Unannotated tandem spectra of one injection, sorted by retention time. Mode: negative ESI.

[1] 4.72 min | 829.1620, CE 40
Vs [>60%] | 301.0070
S [25-60%] | 300.9662 710.2997
M [5-25%] | 98.9753 150.0131 317.2239 710.4178

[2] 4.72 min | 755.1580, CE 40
Vs [>60%] | 300.9782
S [25-60%] | 710.5817
M [5-25%] | 53.9359 55.0797 311.3720

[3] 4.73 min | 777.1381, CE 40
Vs [>60%] | 300.9671 301.0134 710.5216
S [25-60%] | 371.4563 399.9074 598.3384

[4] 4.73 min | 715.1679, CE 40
Vs [>60%] | 300.9972
S [25-60%] | 710.5299
M [5-25%] | 535.7571 647.1914

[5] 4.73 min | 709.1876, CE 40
Vs [>60%] | 218.0754 300.9510 300.9724 301.0109 553.4270 663.1587

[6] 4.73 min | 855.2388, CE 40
Vs [>60%] | 301.0011
S [25-60%] | 710.0632
M [5-25%] | 86.8699 215.0506 223.8783 508.7968

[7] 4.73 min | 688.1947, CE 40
Vs [>60%] | 213.9185
S [25-60%] | 61.9873 300.9922
M [5-25%] | 62.4253 62.4285 63.7559 77.5169 235.3797

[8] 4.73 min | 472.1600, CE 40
Vs [>60%] | 217.9880 472.1552
M [5-25%] | 300.1148 300.9803 301.0130 375.0975 404.1598

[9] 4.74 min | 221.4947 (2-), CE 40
Vs [>60%] | 214.3879
S [25-60%] | 71.0132 153.0166 300.9940
M [5-25%] | 58.3374 59.0131 62.4135 77.6256 85.0288 92.9951 99.0083 101.0241 103.9199 113.0009 113.0242 115.5498 131.0344 149.9185 154.9931 161.0469 192.9305 206.0215

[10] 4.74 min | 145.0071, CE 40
Vs [>60%] | 66.1162 71.9181 82.0254

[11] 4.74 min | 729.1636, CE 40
Vs [>60%] | 300.9678 301.0099
S [25-60%] | 84.9853 158.9534 189.0802 208.0785 228.9982 337.7521 345.9478

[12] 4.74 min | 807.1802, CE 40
Vs [>60%] | 213.3354 213.3614
S [25-60%] | 300.9861
M [5-25%] | 56.3058 61.3621 62.4518 62.4548 62.5014 70.3619 76.3461 101.0783 107.6067 243.3528

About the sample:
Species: Triticum aestivum
Acquired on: Thermo Q Exactive HF-X Orbitrap
Sample: method: negative polarity, C18; strain: Zhengmai 7698; material: grain; extract: 80% methanol; cultivar: ZM7698; sample source: wheat grains
Title: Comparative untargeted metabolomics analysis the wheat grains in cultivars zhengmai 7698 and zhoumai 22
